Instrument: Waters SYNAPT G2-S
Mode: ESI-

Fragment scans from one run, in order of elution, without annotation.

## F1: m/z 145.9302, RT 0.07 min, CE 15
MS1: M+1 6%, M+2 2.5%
m_z <- c(74.9743, 118.4464)
ab <- c(60, 100)

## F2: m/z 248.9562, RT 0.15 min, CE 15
m_z <- c(112.9844, 116.9328, 167.8720)
ab <- c(58, 87, 100)

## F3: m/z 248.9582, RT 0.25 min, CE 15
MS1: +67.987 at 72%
m_z <- c(59.9996, 89.0044, 114.0617, 147.8917, 152.9194, 155.8776, 178.1947, 186.8673, 188.8434, 208.7574, 244.9401)
ab <- c(25, 62, 82, 40, 100, 84, 35, 25, 53, 67, 73)

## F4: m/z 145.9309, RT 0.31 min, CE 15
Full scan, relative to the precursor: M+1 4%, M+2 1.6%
m_z <- c(139.1910)
ab <- c(100)

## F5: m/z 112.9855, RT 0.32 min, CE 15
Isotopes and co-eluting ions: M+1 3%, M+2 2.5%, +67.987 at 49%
m_z <- c(99.9281)
ab <- c(100)

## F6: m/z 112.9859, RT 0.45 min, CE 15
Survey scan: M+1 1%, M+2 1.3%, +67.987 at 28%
m_z <- c(99.9248)
ab <- c(100)

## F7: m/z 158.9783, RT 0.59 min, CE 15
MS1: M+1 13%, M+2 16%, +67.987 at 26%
m_z <- c(71.9988, 72.9983, 86.9940, 142.8946)
ab <- c(100, 84, 100, 95)

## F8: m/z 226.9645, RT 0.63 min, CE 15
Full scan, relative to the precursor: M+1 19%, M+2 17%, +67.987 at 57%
m_z <- c(50.0286, 55.9183, 70.9961, 71.0003, 71.9447, 71.9996, 72.0256, 86.9938, 87.9977, 88.9899, 90.0009, 90.1216, 103.9837, 114.9877, 115.9867, 118.0097, 119.0382, 119.9187, 128.0023, 130.9856, 135.9144, 136.9140, 138.9190, 148.9552, 158.2008, 158.9796, 159.1123, 161.0956, 161.8034, 161.9810, 178.9602, 194.8098, 201.8971, 212.0569, 212.1872, 212.8971)
ab <- c(20, 40, 22, 83, 17, 50, 15, 15, 18, 18, 40, 18, 24, 100, 43, 16, 50, 43, 23, 24, 17, 17, 51, 42, 42, 22, 42, 17, 19, 17, 31, 31, 53, 38, 28, 42)

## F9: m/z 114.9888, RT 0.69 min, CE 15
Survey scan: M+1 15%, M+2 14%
m_z <- c(58.3514)
ab <- c(100)

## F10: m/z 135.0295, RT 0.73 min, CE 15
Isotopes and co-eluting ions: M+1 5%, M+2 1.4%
m_z <- c(60.4887, 69.2643, 70.5356, 75.0095, 94.7091, 99.9248, 135.0318)
ab <- c(65, 47, 59, 100, 56, 47, 97)

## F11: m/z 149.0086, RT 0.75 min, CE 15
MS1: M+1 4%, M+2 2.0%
m_z <- c(103.0050)
ab <- c(100)

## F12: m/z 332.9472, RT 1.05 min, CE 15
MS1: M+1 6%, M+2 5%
m_z <- c(67.0186, 86.0307, 87.0082, 88.0122, 96.9602, 108.9897, 111.0083, 123.9838, 128.0328, 129.0168, 135.0428, 141.9347, 150.9987, 159.8932, 160.8895, 169.0121, 180.9080, 183.8893, 184.9492, 186.1431, 191.0216, 198.9707, 200.9507, 216.9183, 219.1608, 228.9209, 228.9387, 232.9473, 257.8293, 265.0445, 269.1121, 279.0820, 286.2731, 287.1468, 310.2045, 312.8398)
ab <- c(17, 24, 69, 24, 60, 20, 53, 24, 20, 23, 20, 17, 19, 29, 28, 25, 17, 24, 18, 18, 90, 24, 24, 18, 16, 33, 100, 30, 25, 44, 18, 16, 17, 17, 39, 28)

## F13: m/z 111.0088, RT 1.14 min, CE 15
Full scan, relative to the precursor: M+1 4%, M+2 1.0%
m_z <- c(56.7545, 111.0074)
ab <- c(88, 100)

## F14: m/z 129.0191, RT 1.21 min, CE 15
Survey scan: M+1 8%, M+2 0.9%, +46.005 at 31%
m_z <- c(74.0640)
ab <- c(100)

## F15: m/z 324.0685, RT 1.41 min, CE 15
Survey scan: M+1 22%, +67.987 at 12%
m_z <- c(81.9509, 92.0501, 95.0147, 111.0096, 113.0241, 120.0472, 129.0212, 131.0377, 134.0440, 134.0480, 148.0393, 149.0437, 149.0594, 178.0869, 187.9974, 207.0407, 258.0422)
ab <- c(4, 4, 5, 5, 5, 11, 3, 3, 5, 9, 100, 15, 18, 24, 6, 3, 16)

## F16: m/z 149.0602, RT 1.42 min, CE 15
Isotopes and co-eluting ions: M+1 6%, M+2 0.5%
m_z <- c(108.0246, 121.0328, 133.0153, 149.0594)
ab <- c(51, 29, 37, 100)

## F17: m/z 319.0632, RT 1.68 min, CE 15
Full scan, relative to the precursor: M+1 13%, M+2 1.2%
m_z <- c(80.0856, 95.0160, 97.0286, 99.0086, 107.0381, 107.9406, 109.0291, 109.0649, 115.0409, 137.0342, 138.9088, 140.9164, 142.0231, 148.0183, 148.0526, 155.0462, 181.0361, 182.0718, 183.9112, 184.8750, 220.8968, 227.8685, 260.0404, 265.0780, 319.0669)
ab <- c(23, 19, 56, 29, 38, 23, 22, 42, 22, 22, 27, 23, 38, 25, 100, 60, 30, 47, 64, 40, 26, 26, 19, 21, 27)

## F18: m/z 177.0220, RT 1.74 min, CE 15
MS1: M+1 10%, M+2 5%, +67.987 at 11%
m_z <- c(100.0002, 120.0068, 135.0296)
ab <- c(72, 100, 66)

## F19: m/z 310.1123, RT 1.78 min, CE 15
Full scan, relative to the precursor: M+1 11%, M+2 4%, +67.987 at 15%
m_z <- c(71.0497, 72.0091, 106.0023, 124.9932, 133.0149, 134.0207, 136.0246, 137.0213, 144.9577, 146.0824, 148.0519, 159.0040, 163.0519, 163.2113, 164.0348, 164.8188, 178.0725, 179.0771, 191.0224, 191.0398, 192.0870, 195.0750, 216.0369, 216.9813, 227.0888, 250.0755, 263.8208, 274.0794, 275.0637, 300.0711, 305.3765, 310.1165)
ab <- c(4, 3, 3, 3, 38, 10, 3, 3, 3, 4, 5, 5, 9, 4, 4, 4, 100, 12, 3, 4, 13, 7, 6, 5, 3, 12, 3, 14, 4, 6, 5, 20)

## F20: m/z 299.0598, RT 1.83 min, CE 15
m_z <- c(92.0266, 95.0113, 97.0285, 100.0099, 102.9485, 103.0170, 113.9263, 116.0479, 121.0299, 124.0167, 125.0373, 128.0378, 135.0448, 138.0346, 143.1198, 145.0620, 148.0413, 152.0581, 153.0553, 158.0617, 159.0185, 167.1193, 177.0557, 187.9736, 191.1124, 192.9573, 200.0144, 201.1445, 205.0983, 208.0332, 214.1568, 231.9708, 233.0114, 254.9512, 254.9589, 271.0422)
ab <- c(39, 24, 27, 22, 35, 71, 23, 45, 29, 38, 37, 54, 38, 21, 39, 34, 55, 36, 32, 100, 20, 35, 23, 43, 45, 21, 27, 23, 26, 21, 38, 22, 81, 21, 48, 34)

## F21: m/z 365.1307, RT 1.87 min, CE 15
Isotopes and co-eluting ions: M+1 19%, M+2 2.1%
m_z <- c(72.0086, 96.0663, 116.0547, 123.0440, 127.9677, 130.0658, 144.0809, 147.0297, 147.0647, 156.0690, 157.0755, 160.0409, 161.0447, 167.0307, 167.0588, 169.0771, 188.0361, 188.9868, 190.0505, 190.0705, 199.0904, 218.0991, 227.8708, 234.8413, 237.1017, 245.0920, 250.1227, 251.9969, 257.8240, 276.0681, 283.0687, 306.0346, 307.0321, 321.0552, 325.1146, 365.1259)
ab <- c(7, 8, 9, 12, 8, 27, 8, 8, 8, 8, 15, 100, 14, 10, 7, 13, 7, 12, 11, 8, 9, 10, 7, 10, 13, 23, 8, 7, 7, 7, 7, 27, 8, 33, 10, 7)

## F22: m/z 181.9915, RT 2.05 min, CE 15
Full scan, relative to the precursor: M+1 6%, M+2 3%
m_z <- c(105.9607, 181.9913)
ab <- c(2, 100)

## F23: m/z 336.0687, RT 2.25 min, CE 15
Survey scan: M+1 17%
m_z <- c(71.0160, 79.9589, 93.0342, 108.0445, 113.0366, 116.1325, 124.0057, 127.0476, 127.9580, 136.8918, 146.0532, 147.0318, 150.0295, 154.8903, 158.1840, 160.9706, 162.0493, 180.0761, 181.0872, 192.0372, 208.9694, 209.9576, 210.0337, 243.0320, 271.9882, 290.9982, 292.0630, 304.9899, 323.0549)
ab <- c(73, 64, 100, 53, 49, 44, 80, 36, 42, 38, 33, 93, 49, 36, 49, 60, 36, 62, 42, 51, 33, 40, 67, 33, 33, 42, 40, 40, 51)

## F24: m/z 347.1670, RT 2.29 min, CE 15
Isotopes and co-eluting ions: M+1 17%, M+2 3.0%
m_z <- c(97.0291, 99.0086, 113.0236, 123.0435, 129.0199, 131.0380, 132.0068, 135.0446, 144.0450, 147.0322, 152.0177, 161.0233, 163.0395, 167.1099, 171.0549, 171.1022, 172.0587, 172.0766, 172.1046, 172.9926, 175.9430, 176.0271, 181.0469, 193.0211, 203.2060, 208.0291, 208.0931, 223.0939, 259.0101, 261.0822, 305.1009, 318.0970, 330.0949, 331.1139, 347.1639, 347.1720)
ab <- c(8, 11, 14, 18, 12, 34, 11, 15, 100, 11, 18, 10, 15, 21, 46, 8, 13, 8, 8, 23, 9, 14, 8, 11, 17, 8, 11, 13, 10, 16, 10, 13, 18, 10, 32, 16)

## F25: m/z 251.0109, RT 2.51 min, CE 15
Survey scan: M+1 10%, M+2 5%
m_z <- c(120.1266, 131.0358, 131.0409, 135.0387, 140.0067, 144.0451, 145.0527, 158.0053, 169.0406, 170.0530, 177.9727, 190.0821)
ab <- c(22, 20, 24, 16, 15, 100, 20, 20, 22, 17, 31, 47)

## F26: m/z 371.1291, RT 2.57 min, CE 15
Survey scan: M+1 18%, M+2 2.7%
m_z <- c(79.9584, 84.0458, 93.0348, 94.0365, 96.9584, 121.0293, 124.0071, 131.0362, 136.9554, 140.0704, 147.0455, 150.0927, 168.1020, 169.1070, 196.0370, 199.0971, 201.9982, 222.1094, 290.1366, 291.1394, 292.1432, 305.1013, 306.1033)
ab <- c(8, 18, 5, 4, 4, 36, 5, 3, 3, 8, 5, 14, 76, 22, 3, 4, 5, 3, 100, 38, 5, 4, 4)

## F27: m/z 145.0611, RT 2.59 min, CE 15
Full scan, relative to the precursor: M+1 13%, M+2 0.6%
m_z <- c(63.7523, 80.7343, 117.0507)
ab <- c(100, 83, 53)

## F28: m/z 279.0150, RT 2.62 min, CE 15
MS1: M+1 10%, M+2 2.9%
m_z <- c(98.0017, 125.9955, 153.9905, 154.9987, 169.0135, 170.0170, 171.0153, 184.0369, 199.0598)
ab <- c(4, 12, 52, 4, 100, 10, 4, 14, 6)

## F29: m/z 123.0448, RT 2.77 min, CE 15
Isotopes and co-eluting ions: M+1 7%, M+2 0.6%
m_z <- c(108.0208, 123.0420, 123.0477)
ab <- c(28, 100, 43)

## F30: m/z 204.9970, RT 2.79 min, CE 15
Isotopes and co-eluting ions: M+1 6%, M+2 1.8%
m_z <- c(106.0404, 122.0367, 123.0459, 124.0488, 124.1365, 125.0494, 187.1719)
ab <- c(10, 8, 82, 100, 8, 22, 10)

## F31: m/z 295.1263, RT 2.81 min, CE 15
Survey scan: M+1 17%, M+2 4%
m_z <- c(52.9409, 78.0343, 83.0494, 94.0306, 111.0855, 118.0533, 120.9354, 124.0405, 125.0445, 128.0747, 151.0415, 171.0457, 173.1094, 182.9705, 190.8378, 206.0378, 208.9480, 227.1281, 229.1456, 230.9919, 235.0941, 235.9497, 244.0430, 251.0465, 253.0980, 253.1181, 254.1093, 254.1198, 255.1121, 255.1208, 261.1605, 272.3362, 277.1256, 288.1845, 291.7084, 295.1239)
ab <- c(6, 8, 5, 10, 13, 13, 6, 100, 31, 13, 11, 7, 23, 9, 14, 7, 11, 6, 7, 10, 6, 6, 5, 6, 10, 71, 11, 11, 7, 7, 5, 5, 6, 7, 10, 35)

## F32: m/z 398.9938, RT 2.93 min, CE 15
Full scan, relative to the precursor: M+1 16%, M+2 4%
m_z <- c(79.9575, 107.0499, 108.0531, 109.0536, 187.0059, 188.0088, 189.0017, 189.0100)
ab <- c(7, 56, 16, 3, 100, 58, 40, 12)

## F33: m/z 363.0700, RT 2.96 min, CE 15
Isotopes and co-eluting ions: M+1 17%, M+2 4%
m_z <- c(83.0489, 97.9610, 116.0187, 117.0710, 124.9030, 133.0652, 135.0096, 150.0296, 151.0369, 161.0535, 167.0343, 173.9655, 174.0282, 176.0797, 177.0549, 180.0412, 182.0599, 192.0437, 192.0760, 193.0480, 193.0885, 205.0888, 206.0915, 207.0602, 207.0661, 207.1023, 209.0797, 211.0513, 222.0866, 237.1089, 253.0697, 258.9350, 268.0930, 281.1018, 284.1264, 363.0705)
ab <- c(11, 15, 7, 9, 8, 7, 9, 16, 13, 8, 66, 10, 7, 11, 35, 17, 10, 29, 31, 7, 19, 8, 7, 33, 21, 37, 65, 13, 56, 18, 18, 15, 11, 9, 12, 100)

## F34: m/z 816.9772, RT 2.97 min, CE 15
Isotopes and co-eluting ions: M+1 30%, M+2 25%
m_z <- c(107.0487, 187.0054, 188.0090, 311.9464, 340.0476, 396.9963, 397.9997, 399.0005, 401.8107, 420.0006, 608.0091, 609.0035, 816.9697)
ab <- c(4, 100, 8, 5, 6, 73, 17, 4, 6, 11, 10, 4, 4)

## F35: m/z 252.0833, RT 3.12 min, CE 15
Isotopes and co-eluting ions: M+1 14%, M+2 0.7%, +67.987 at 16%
m_z <- c(69.9980, 79.9583, 99.9250, 107.0509, 109.0398, 119.0316, 128.0534, 139.0496, 139.0747, 141.0942, 157.9002, 159.0459, 184.0967, 185.1005, 187.0060, 207.0638, 207.0977, 207.1033, 208.0625, 234.2502)
ab <- c(19, 13, 12, 100, 20, 13, 12, 17, 12, 20, 18, 40, 34, 23, 12, 13, 22, 13, 17, 27)

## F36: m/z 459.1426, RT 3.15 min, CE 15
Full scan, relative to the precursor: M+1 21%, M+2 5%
m_z <- c(86.0328, 113.0249, 122.0386, 149.0602, 149.9069, 152.0465, 167.0354, 173.9793, 175.0247, 175.0790, 177.0553, 187.0088, 189.0114, 192.0771, 193.0836, 207.1020, 209.0834, 216.1151, 220.1407, 224.1018, 253.0713, 263.8736, 266.9579, 268.0943, 277.1043, 283.1165, 283.1484, 284.1147, 285.1075, 294.8301, 306.9576, 312.8933, 381.1445, 417.1702, 443.1320, 459.1379)
ab <- c(22, 26, 17, 30, 24, 24, 36, 21, 52, 17, 29, 26, 24, 60, 22, 44, 38, 40, 24, 23, 19, 30, 23, 29, 17, 94, 19, 23, 100, 24, 17, 21, 17, 18, 33, 48)

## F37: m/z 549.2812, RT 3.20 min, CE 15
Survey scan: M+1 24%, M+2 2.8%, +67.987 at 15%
m_z <- c(111.0054, 131.0342, 133.0127, 139.8154, 145.0511, 170.8852, 174.9559, 187.0060, 191.0184, 214.9217, 221.0770, 221.1177, 232.0070, 258.9394, 261.8534, 273.1694, 279.8678, 300.0807, 305.0011, 321.0002, 324.8186, 327.0172, 330.9984, 358.2031, 363.1606, 364.0652, 415.1544, 425.0792, 432.2571, 460.0480, 460.7844, 463.9057, 506.0995, 519.1947, 528.6338, 549.2838)
ab <- c(7, 11, 6, 13, 15, 9, 14, 9, 22, 7, 7, 14, 14, 10, 7, 8, 11, 12, 6, 7, 10, 8, 26, 11, 19, 9, 7, 11, 11, 17, 7, 7, 9, 11, 12, 100)

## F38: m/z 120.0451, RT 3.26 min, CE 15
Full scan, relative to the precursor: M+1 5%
m_z <- c(69.4743, 79.2717)
ab <- c(89, 100)

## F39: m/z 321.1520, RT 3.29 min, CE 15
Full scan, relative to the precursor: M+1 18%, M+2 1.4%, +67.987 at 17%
m_z <- c(85.0290, 91.0457, 96.9605, 106.0422, 113.0230, 129.0195, 145.0664, 146.8859, 186.9372, 187.0061, 193.0835, 195.0123, 206.8935, 207.0300, 213.0903, 214.0932, 226.0224, 241.0639, 245.0727, 247.1288, 255.8307, 257.1483, 277.0511, 321.1532)
ab <- c(13, 8, 32, 20, 27, 10, 11, 10, 23, 18, 24, 22, 13, 8, 100, 42, 17, 11, 19, 9, 13, 13, 8, 90)

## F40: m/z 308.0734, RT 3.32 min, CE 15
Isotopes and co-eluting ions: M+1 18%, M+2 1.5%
m_z <- c(51.0820, 59.0138, 86.9776, 116.9273, 119.9478, 121.0653, 127.0038, 130.9657, 132.0450, 133.0466, 146.9631, 151.0771, 165.0534, 166.9100, 172.0039, 175.0768, 178.9009, 188.0126, 191.0697, 192.0684, 198.9118, 204.0711, 207.8557, 221.1225, 225.8692, 243.8758, 247.8183, 257.1112, 261.8460, 267.0454)
ab <- c(67, 35, 29, 47, 37, 57, 37, 51, 31, 51, 31, 47, 41, 59, 51, 37, 29, 31, 100, 49, 35, 33, 61, 43, 37, 29, 29, 33, 55, 35)
